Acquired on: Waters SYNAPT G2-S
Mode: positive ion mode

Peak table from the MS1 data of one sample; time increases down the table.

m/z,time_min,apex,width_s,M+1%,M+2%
219.047,0.77,1.2e3,29,-,-
114.091,0.85,1.9e3,17,-,-
125.071,0.85,1.7e3,40,-,-
160.096,0.85,1.7e3,29,-,-
227.101,0.85,1.5e3,28,-,-
183.076,0.85,1.5e3,20,-,-
173.092,0.85,1.5e3,24,-,-
190.119,0.85,1.4e3,17,-,-
124.039,0.85,1.4e3,20,-,-
154.086,0.85,1.3e3,13,-,-
275.073,0.85,8.9e2,20,-,-
334.964,0.85,8.4e2,17,-,-
201.037,0.85,7.9e2,36,-,-
186.076,0.85,6.6e2,48,-,-
169.060,0.90,1.6e3,24,-,-
350.930,0.90,1.6e3,20,-,-
261.987,0.90,8.5e2,28,-,-
218.048,0.98,1.7e3,15,-,-
404.995,0.98,1.7e3,15,-,-
136.014,0.98,1.6e3,20,-,-
444.987,0.98,1.5e3,17,-,-
230.980,0.98,1.4e3,20,-,-
424.009,0.98,1.2e3,17,-,-
302.084,0.98,1.0e3,12,-,-
145.966,0.98,7.4e2,16,-,-
288.050,0.98,7.2e2,20,-,-
317.083,0.98,6.7e2,25,-,-
263.954,0.98,5.4e2,16,-,-
155.950,0.98,5.1e2,20,-,-
158.093,1.04,1.9e3,20,-,-
226.068,1.04,1.9e3,20,-,-
194.081,1.04,1.8e3,20,-,-
144.065,1.04,1.7e3,28,-,-
197.006,1.04,1.5e3,16,-,-
173.961,1.04,1.2e3,20,-,-
124.991,1.04,9.1e2,40,-,-
298.054,1.04,6.9e2,23,-,-
238.092,1.04,6.9e2,28,-,-
263.108,1.04,6.8e2,28,-,-
168.981,1.04,6.4e2,40,-,-
242.982,1.04,6.1e2,20,-,-
101.060,1.10,1.7e3,36,-,-
275.125,1.10,8.1e2,23,-,-
143.034,1.18,1.3e3,20,-,-
150.038,1.18,1.2e3,16,-,-
249.053,1.18,1.1e3,48,-,-
173.055,1.18,1.0e3,28,-,-
230.045,1.18,9.6e2,16,-,-
208.061,1.18,9.5e2,25,-,-
148.061,1.18,8.4e2,33,-,-
280.093,1.18,5.9e2,28,-,-
115.965,1.18,3.1e2,31,-,-
198.074,1.24,1.8e3,28,-,-
113.964,1.24,1.3e3,53,-,-
149.071,1.24,1.3e3,16,-,-
442.103,1.24,1.2e3,21,-,-
243.045,1.24,6.5e2,33,-,-
304.079,1.24,5.3e2,35,-,-
185.091,1.31,1.8e3,20,-,-
172.096,1.31,1.3e3,20,-,-
284.073,1.31,8.9e2,20,-,-
143.001,1.31,6.9e2,20,-,-
272.056,1.31,6.3e2,16,-,-
159.956,1.31,5.6e2,33,-,-
360.128,1.31,5.0e2,36,-,-
193.929,1.31,5.0e2,40,-,-
125.986,1.31,3.8e2,23,-,-
348.068,1.37,1.9e3,12,-,-
229.031,1.37,1.5e3,31,-,-
215.972,1.37,5.5e2,28,-,-
126.972,1.37,4.8e2,48,-,-
341.030,1.37,3.8e2,31,-,-
240.979,1.37,3.7e2,16,-,-
104.071,1.45,1.7e3,12,-,-
143.081,1.45,1.3e3,12,-,-
190.017,1.45,1.0e3,31,-,-
354.128,1.45,9.8e2,15,-,-
130.966,1.45,4.7e2,25,-,-
139.988,1.45,3.4e2,28,-,-
236.016,1.51,1.6e3,15,-,-
195.912,1.51,1.3e3,31,-,-
164.986,1.51,1.1e3,16,-,-
217.070,1.51,8.6e2,25,-,-
308.084,1.51,8.4e2,28,-,-
283.139,1.51,7.6e2,23,-,-
154.061,1.51,4.8e2,25,-,-
268.909,1.51,4.0e2,15,-,-
189.010,1.51,3.8e2,20,-,-
303.071,1.57,1.9e3,33,-,-
233.113,1.57,1.6e3,28,-,-
159.065,1.57,1.6e3,23,-,-
155.081,1.57,1.6e3,20,-,-
359.036,1.57,1.6e3,20,-,-
314.083,1.57,1.0e3,28,-,-
182.996,1.57,7.1e2,23,-,-
137.987,1.64,1.3e3,48,-,-
413.263,1.64,6.8e2,43,-,-
213.087,1.70,2.0e3,16,-,-
221.064,1.70,1.7e3,16,-,-
267.077,1.70,1.5e3,20,-,-
251.009,1.70,1.3e3,20,-,-
124.076,1.78,1.9e3,20,-,-
210.074,1.78,1.6e3,20,-,-
125.071,1.84,2.0e3,33,-,-
149.071,1.84,1.6e3,25,-,-
193.097,1.84,1.6e3,34,-,-
122.060,1.84,1.5e3,20,-,-
368.095,1.92,2.0e3,20,-,-
210.076,1.92,1.6e3,45,-,-
415.119,1.92,1.6e3,37,-,-
254.138,1.92,1.5e3,32,-,-
162.091,1.92,1.2e3,57,-,-
292.117,1.98,2.0e3,44,-,-
151.087,1.98,1.7e3,24,-,-
410.143,1.98,1.2e3,29,-,-
247.058,2.04,2.0e3,37,-,-
258.114,2.04,1.8e3,52,-,-
290.102,2.04,1.7e3,41,-,-
303.138,2.04,1.7e3,32,-,-
110.060,2.04,1.7e3,25,-,-
396.129,2.04,1.6e3,61,-,-
208.133,2.04,1.6e3,25,-,-
115.054,2.04,1.5e3,37,-,-
412.122,2.04,1.4e3,29,-,-
265.068,2.12,2.0e3,34,-,-
382.112,2.12,1.9e3,29,-,-
394.112,2.12,1.8e3,32,-,-
235.058,2.12,1.8e3,34,-,-
384.131,2.12,1.6e3,82,-,-
205.048,2.18,2.0e3,34,-,-
376.102,2.18,1.8e3,34,-,-
275.090,2.18,1.7e3,41,-,-
273.074,2.18,1.5e3,37,-,-
161.060,2.18,1.4e3,54,-,-
260.127,2.18,1.3e3,45,-,-
177.091,2.18,1.2e3,52,-,-
117.070,2.18,1.2e3,57,-,-
247.095,2.26,1.9e3,66,-,-
199.095,2.40,1.9e3,54,-,-
217.047,2.40,1.7e3,24,-,-
113.986,2.40,1.7e3,32,-,-
277.068,2.40,1.4e3,37,-,-
119.086,2.46,2.0e3,29,-,-
427.192,2.46,1.4e3,32,-,-
302.102,2.46,1.3e3,29,-,-
279.122,2.46,1.1e3,32,-,-
269.100,2.46,1.1e3,29,-,-
365.119,2.46,1.0e3,64,-,-
351.142,2.46,9.9e2,37,-,-
353.157,2.46,7.5e2,15,-,-
337.088,2.52,1.9e3,20,-,-
308.149,2.52,1.8e3,25,-,-
203.070,2.52,1.6e3,52,-,-
253.105,2.52,1.5e3,61,-,-
180.138,2.52,1.4e3,32,-,-
295.114,2.52,1.4e3,54,-,-
286.107,2.52,1.1e3,45,-,-
333.094,2.52,8.4e2,25,-,-
369.115,2.52,8.4e2,40,-,-
189.127,2.52,6.4e2,32,-,-
291.121,2.60,1.5e3,37,-,-
419.094,2.60,1.4e3,37,-,-
257.080,2.60,1.3e3,37,-,-
429.169,2.60,8.1e2,37,-,-
175.111,2.60,6.6e2,90,-,-
331.114,2.60,6.2e2,40,-,-
149.096,2.66,1.6e3,49,-,-
157.086,2.66,1.6e3,20,-,-
293.136,2.66,1.5e3,24,-,-
231.100,2.66,1.4e3,29,-,-
259.096,2.66,1.3e3,41,-,-
371.131,2.66,1.1e3,65,-,-
193.122,2.66,9.9e2,65,-,-
245.079,2.74,1.6e3,40,-,-
433.109,2.74,1.4e3,44,-,-
273.114,2.74,1.2e3,52,-,-
222.112,2.74,9.5e2,28,-,-
103.055,2.80,1.1e3,53,-,-
121.101,2.80,7.8e2,42,-,-
153.091,2.80,6.8e2,42,-,-
145.102,2.88,1.9e3,32,-,-
279.092,2.88,1.5e3,178,-,-
131.085,2.88,1.3e3,74,-,-
261.110,2.88,1.3e3,40,-,-
255.120,2.88,1.2e3,62,-,-
107.085,2.88,1.2e3,40,-,-
141.069,2.88,1.1e3,42,-,-
203.106,2.88,1.1e3,50,-,-
182.058,2.88,9.1e2,234,-,-
143.085,2.88,8.7e2,62,-,-
171.115,2.88,5.0e2,40,-,-
333.132,2.88,4.4e2,28,-,-
445.167,2.94,1.2e3,48,-,-
299.089,2.94,5.2e2,24,-,-
274.106,3.00,1.2e3,24,-,-
417.114,3.00,1.1e3,37,-,-
259.057,3.00,5.5e2,48,-,-
261.072,3.08,2.0e3,20,-,-
405.114,3.08,1.6e3,49,-,-
227.125,3.08,1.5e3,25,-,-
